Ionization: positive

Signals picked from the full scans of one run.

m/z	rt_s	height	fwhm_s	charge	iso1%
172.072	126	3.9e4	2	1	8
217.107	127	1.9e5	1	-	-
203.139	127	2.2e4	2	1	12
220.117	127	3.7e4	2	-	-
230.141	127	8.5e4	2	1	11
279.154	128	9.1e4	2	1	11
233.149	128	3.2e4	2	-	-
189.122	128	2.6e4	2	1	9
243.133	131	6.0e4	2	1	11
209.129	131	3.7e4	2	1	12
408.882	131	4.6e4	2	3	64
371.228	131	2.5e4	2	1	19
409.216	132	2.4e4	3	3	38
231.169	132	3.4e4	2	1	12
97.992	133	4.1e4	23	-	-
125.987	134	1.7e5	23	-	-
302.197	134	2.3e4	2	1	16
142.976	135	2.5e4	23	-	-
296.132	136	2.1e4	3	1	16
229.155	136	6.1e4	2	-	-
296.136	136	2.7e4	2	1	13
253.118	137	2.5e4	2	-	-
261.130	138	7.2e4	3	-	-
231.169	138	3.1e4	2	-	-
375.185	138	3.0e4	2	-	-
276.069	139	2.1e5	2	1	11
425.101	140	2.2e4	2	1	21
188.074	140	4.4e6	3	-	-
146.060	140	2.1e6	2	1	7
144.081	140	1.5e6	2	1	7
118.066	140	1.4e6	2	1	5
189.074	140	1.2e6	2	1	7
170.060	140	5.5e5	2	-	-
117.059	140	3.1e5	2	-	-
143.074	140	2.9e5	2	-	-
159.092	140	2.5e5	2	-	-
115.055	140	2.4e5	2	1	9
132.081	140	2.2e5	2	1	7
188.320	140	1.9e5	2	1	3
447.136	140	1.8e5	2	1	19
142.065	140	1.5e5	2	-	-
130.064	140	1.1e5	2	1	12
227.078	140	1.0e5	3	1	10
160.079	140	5.8e4	2	-	-
243.044	140	4.6e4	2	-	-
689.168	140	4.5e4	2	1	32
91.054	140	3.1e4	2	1	8
485.359	140	3.1e4	2	1	29
188.462	140	2.7e4	2	-	-
189.973	140	2.0e4	2	-	-
466.108	140	1.9e4	2	2	58
289.049	140	6.9e4	3	1	14
284.071	140	2.3e4	3	-	-
306.038	140	2.1e4	3	1	12
205.097	141	1.7e5	3	1	9
261.143	141	4.9e4	2	-	-
280.112	142	2.0e4	2	-	-
261.143	145	1.4e5	2	1	12
305.158	146	6.5e4	2	1	11
283.175	146	2.2e4	3	-	-
155.155	147	1.5e5	2	1	9
269.126	151	4.7e4	2	-	-
214.918	151	1.1e6	1	1	4
84.959	151	9.2e5	1	-	-
186.922	151	2.0e5	1	-	-
232.928	151	1.0e5	1	-	-
298.043	151	6.7e4	2	1	13
279.095	151	5.7e4	2	1	13
88.952	151	2.6e4	1	-	-
316.054	151	2.4e4	1	-	-
198.940	151	1.9e4	1	-	-
407.220	152	6.0e4	2	1	17
260.073	152	1.5e5	3	1	13
295.130	152	7.3e4	2	1	13
245.186	153	2.2e4	2	-	-
349.181	153	5.9e4	2	1	12
327.200	154	2.8e4	2	1	14
344.227	154	2.0e4	2	-	-
463.909	154	2.5e4	2	3	81
316.212	157	2.2e5	2	1	12
265.153	159	2.5e4	2	1	16
393.208	160	4.4e4	2	-	-
388.253	160	3.0e4	2	1	19
245.186	161	5.2e4	2	1	13
377.145	161	2.0e4	2	1	19
578.803	164	2.0e4	2	2	63
584.935	165	4.1e4	2	3	80
432.278	165	3.9e4	2	1	16
437.235	165	3.2e4	2	1	18
599.389	165	2.9e4	2	1	28
253.118	168	4.7e4	2	-	-
243.133	168	1.1e5	2	1	11
458.250	168	2.6e4	2	2	45
322.108	169	2.9e4	2	1	15
197.127	169	2.1e4	2	-	-
476.305	170	3.1e4	2	1	18
481.262	170	2.1e4	2	1	20
235.181	171	3.6e5	2	1	12
501.605	172	4.8e4	2	3	76
577.553	173	2.7e4	2	-	-
